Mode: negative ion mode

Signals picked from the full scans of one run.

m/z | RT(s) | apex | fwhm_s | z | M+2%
124.983 | 52 | 3.1e1 | 4 | - | -
542.697 | 53 | 3.0e1 | 4 | - | -
640.677 | 53 | 2.5e1 | 4 | - | -
567.040 | 54 | 3.0e1 | 8 | - | -
153.999 | 54 | 3.1e1 | 6 | - | -
135.027 | 54 | 2.9e1 | 7 | - | -
103.919 | 55 | 1.6e1 | 2 | - | -
504.743 | 55 | 4.6e1 | 2 | - | -
549.044 | 55 | 2.8e1 | 4 | - | -
535.027 | 56 | 5.0e1 | 8 | - | -
640.987 | 57 | 5.3e1 | 3 | - | -
176.028 | 57 | 5.1e1 | 3 | - | -
135.919 | 57 | 4.9e1 | 2 | - | -
129.018 | 57 | 3.3e1 | 5 | - | -
644.158 | 57 | 2.4e1 | 3 | - | -
477.029 | 57 | 4.7e1 | 2 | - | -
503.155 | 57 | 3.8e1 | 3 | - | -
165.907 | 57 | 3.1e1 | 5 | - | -
678.926 | 57 | 2.1e1 | 5 | - | -
713.916 | 58 | 3.2e1 | 5 | - | -
211.901 | 58 | 3.4e1 | 3 | - | -
195.904 | 58 | 3.3e1 | 6 | - | -
700.962 | 60 | 4.6e1 | 5 | - | -
350.810 | 60 | 1.8e1 | 4 | - | -
226.801 | 60 | 3.0e1 | 7 | - | -
542.691 | 60 | 2.1e1 | 4 | - | -
346.826 | 60 | 1.3e1 | 5 | - | -
368.812 | 61 | 4.6e1 | 3 | - | -
504.733 | 61 | 3.3e1 | 5 | - | -
209.065 | 61 | 4.3e1 | 7 | - | -
224.804 | 61 | 2.9e1 | 6 | - | -
477.021 | 61 | 1.7e1 | 5 | - | -
644.028 | 61 | 1.0e1 | 6 | - | -
491.991 | 62 | 2.8e1 | 7 | - | -
116.930 | 62 | 1.5e1 | 6 | - | -
618.963 | 62 | 1.5e1 | 4 | - | -
423.722 | 62 | 1.1e1 | 4 | - | -
606.072 | 62 | 5.3e1 | 8 | - | -
168.890 | 62 | 1.6e1 | 6 | - | -
753.886 | 62 | 1.3e1 | 5 | - | -
535.034 | 63 | 3.7e1 | 5 | - | -
366.776 | 63 | 1.3e1 | 4 | - | -
112.987 | 63 | 1.5e1 | 8 | - | -
323.884 | 64 | 1.6e1 | 6 | - | -
134.018 | 64 | 9.6e0 | 6 | - | -
362.709 | 64 | 8.1e0 | 4 | - | -
288.810 | 64 | 1.1e1 | 4 | - | -
142.997 | 65 | 3.3e1 | 12 | - | -
135.027 | 65 | 9.7e0 | 4 | - | -
160.838 | 65 | 9.1e0 | 4 | - | -
247.844 | 65 | 3.1e1 | 11 | - | -
436.034 | 65 | 2.5e1 | 5 | - | -
134.866 | 65 | 2.0e1 | 8 | - | -
568.033 | 65 | 1.1e1 | 4 | - | -
195.915 | 65 | 9.1e0 | 3 | - | -
111.014 | 65 | 5.2e0 | 4 | - | -
738.942 | 66 | 1.8e1 | 3 | - | -
132.867 | 66 | 1.2e1 | 3 | - | -
617.957 | 67 | 2.0e1 | 6 | - | -
399.918 | 67 | 7.5e0 | 4 | - | -
259.022 | 68 | 1.3e1 | 4 | - | -
230.846 | 69 | 1.5e1 | 6 | - | -
179.044 | 69 | 1.3e1 | 4 | - | -
420.831 | 69 | 5.1e0 | 3 | - | -
229.016 | 69 | 4.1e0 | 5 | - | -
172.956 | 70 | 4.1e0 | 4 | - | -
134.911 | 70 | 3.0e0 | 4 | - | -
700.986 | 70 | 3.0e0 | 4 | - | -
183.011 | 71 | 1.6e1 | 5 | - | -
101.021 | 71 | 6.1e0 | 7 | - | -
158.941 | 71 | 5.1e0 | 5 | - | -
323.892 | 71 | 1.8e1 | 6 | - | -
346.022 | 71 | 1.6e1 | 6 | - | -
168.893 | 71 | 9.1e0 | 3 | - | -
176.032 | 71 | 8.1e0 | 2 | - | -
436.040 | 72 | 2.4e1 | 9 | - | -
479.946 | 72 | 1.8e1 | 5 | - | -
307.078 | 72 | 2.7e1 | 4 | - | -
325.899 | 72 | 1.6e1 | 5 | - | -
143.047 | 72 | 1.5e1 | 5 | - | -
228.942 | 72 | 9.1e0 | 4 | - | -
196.894 | 72 | 5.1e0 | 4 | - | -
210.086 | 73 | 1.6e1 | 4 | - | -
158.933 | 73 | 6.2e0 | 5 | - | -
272.083 | 73 | 5.2e1 | 6 | - | -
160.895 | 73 | 7.1e0 | 3 | - | -
162.944 | 73 | 3.6e0 | 5 | - | -
142.994 | 74 | 3.8e1 | 6 | - | -
417.948 | 74 | 1.5e1 | 4 | - | -
176.021 | 74 | 1.1e1 | 3 | - | -
295.889 | 74 | 1.1e1 | 5 | - | -
226.884 | 74 | 4.1e0 | 5 | - | -
142.998 | 74 | 4.1e1 | 6 | - | -
289.930 | 74 | 8.1e0 | 5 | - | -
112.988 | 75 | 2.0e1 | 2 | - | -
129.019 | 75 | 1.1e1 | 5 | - | -
134.863 | 75 | 8.7e0 | 10 | - | -
371.940 | 75 | 7.1e0 | 4 | - | -
162.883 | 75 | 4.1e0 | 4 | - | -
145.018 | 75 | 7.1e0 | 5 | - | -
116.929 | 77 | 1.9e1 | 7 | - | -
456.939 | 78 | 2.2e1 | 3 | - | -
781.222 | 79 | 4.3e1 | 3 | - | -
160.002 | 79 | 1.2e1 | 6 | - | -
643.155 | 79 | 2.5e1 | 4 | - | -
566.051 | 79 | 1.9e1 | 5 | - | -
546.861 | 79 | 1.1e1 | 5 | - | -
592.874 | 79 | 9.1e0 | 3 | - | -
594.886 | 79 | 7.0e0 | 5 | - | -
297.120 | 80 | 3.0e1 | 3 | - | -
152.899 | 80 | 2.9e1 | 3 | - | -
160.893 | 80 | 6.1e0 | 6 | - | -
704.076 | 80 | 1.3e1 | 5 | - | -
103.918 | 81 | 1.0e1 | 6 | - | -
161.982 | 81 | 1.9e1 | 6 | - | -
247.842 | 81 | 1.3e1 | 9 | - | -
142.994 | 81 | 7.1e0 | 3 | - | -
179.883 | 81 | 5.1e0 | 6 | - | -
787.029 | 82 | 2.0e1 | 4 | - | -
248.851 | 82 | 1.7e1 | 5 | - | -
168.890 | 82 | 8.2e0 | 4 | - | -
503.920 | 82 | 5.1e0 | 5 | - | -
442.978 | 82 | 5.1e0 | 4 | - | -
493.951 | 82 | 5.1e1 | 6 | - | -
637.116 | 82 | 6.1e0 | 3 | - | -
274.986 | 83 | 2.5e1 | 4 | - | -
611.134 | 83 | 9.1e0 | 3 | - | -
436.032 | 83 | 3.0e1 | 6 | - | -
704.057 | 83 | 2.0e1 | 3 | - | -
428.939 | 83 | 1.8e1 | 4 | - | -
455.965 | 83 | 1.1e1 | 3 | - | -
466.052 | 83 | 1.1e1 | 4 | - | -
227.018 | 84 | 1.4e1 | 3 | - | -
427.980 | 84 | 9.6e0 | 4 | - | -
431.959 | 84 | 9.1e0 | 4 | - | -
362.019 | 84 | 3.9e1 | 7 | - | -
143.044 | 84 | 3.1e1 | 5 | - | -
759.005 | 85 | 1.9e1 | 5 | - | -
354.998 | 85 | 1.1e1 | 4 | - | -
742.001 | 85 | 1.0e1 | 4 | - | -
739.046 | 85 | 2.9e1 | 3 | - | -
815.967 | 85 | 1.5e1 | 6 | - | -
493.940 | 86 | 4.5e1 | 5 | - | -
1026.130 | 86 | 3.3e1 | 6 | - | -
717.042 | 86 | 1.7e1 | 5 | - | -
818.941 | 86 | 1.1e1 | 4 | - | -
508.912 | 86 | 1.0e1 | 4 | - | -
1028.155 | 86 | 7.1e0 | 5 | - | -
308.071 | 87 | 4.1e1 | 3 | - | -
687.075 | 87 | 2.2e1 | 4 | - | -
913.256 | 87 | 1.5e1 | 4 | - | -
167.078 | 87 | 5.1e0 | 4 | - | -
161.987 | 87 | 3.1e1 | 10 | - | -
328.058 | 87 | 1.9e1 | 7 | - | -
390.969 | 87 | 8.0e0 | 4 | - | -
665.110 | 88 | 4.9e1 | 4 | - | -
273.089 | 88 | 2.3e1 | 4 | - | -
495.930 | 88 | 2.2e1 | 3 | - | -
801.995 | 88 | 1.8e1 | 4 | - | -
288.065 | 88 | 5.2e1 | 6 | - | -
741.017 | 88 | 3.5e1 | 10 | - | -
764.033 | 88 | 2.8e1 | 5 | - | -
177.035 | 88 | 1.6e1 | 6 | - | -
1021.112 | 88 | 9.1e0 | 3 | - | -
665.099 | 89 | 4.8e1 | 6 | - | -
651.099 | 89 | 4.4e1 | 4 | - | -
330.033 | 89 | 3.4e1 | 4 | - | -
160.005 | 89 | 2.5e1 | 7 | - | -
404.036 | 89 | 2.1e1 | 6 | - | -
1027.106 | 89 | 1.8e1 | 4 | - | -
325.998 | 89 | 1.2e1 | 4 | - | -
357.809 | 89 | 1.1e1 | 5 | - | -
459.967 | 89 | 9.1e0 | 5 | - | -
729.017 | 89 | 7.1e0 | 4 | - | -
179.044 | 90 | 4.9e1 | 8 | 1 | -
354.061 | 90 | 2.2e1 | 7 | - | -
346.032 | 90 | 2.0e1 | 10 | - | -
345.037 | 90 | 1.6e1 | 6 | - | -
554.919 | 90 | 1.5e1 | 6 | - | -
773.027 | 90 | 1.0e1 | 4 | - | -
166.097 | 90 | 7.6e0 | 4 | - | -
338.067 | 90 | 3.1e1 | 7 | - | -
314.996 | 90 | 2.8e1 | 4 | - | -
815.970 | 91 | 1.4e1 | 3 | - | -
103.916 | 91 | 9.1e0 | 4 | - | -
358.323 | 92 | 5.1e0 | 6 | - | -
565.037 | 93 | 4.2e1 | 5 | - | -
629.867 | 93 | 4.1e0 | 5 | - | -
1021.117 | 93 | 5.2e1 | 7 | - | -
191.019 | 93 | 1.7e1 | 6 | - | -
180.908 | 93 | 4.1e0 | 5 | - | -
1023.134 | 94 | 1.2e1 | 5 | - | -
812.987 | 94 | 1.0e1 | 5 | - | -
167.878 | 94 | 5.1e0 | 7 | - | -
134.866 | 94 | 4.1e0 | 6 | - | -
161.986 | 94 | 3.6e1 | 4 | - | -
522.996 | 94 | 1.9e1 | 5 | - | -
540.892 | 94 | 1.8e1 | 6 | - | -
494.946 | 94 | 8.3e0 | 3 | - | -
102.942 | 94 | 6.1e0 | 3 | - | -
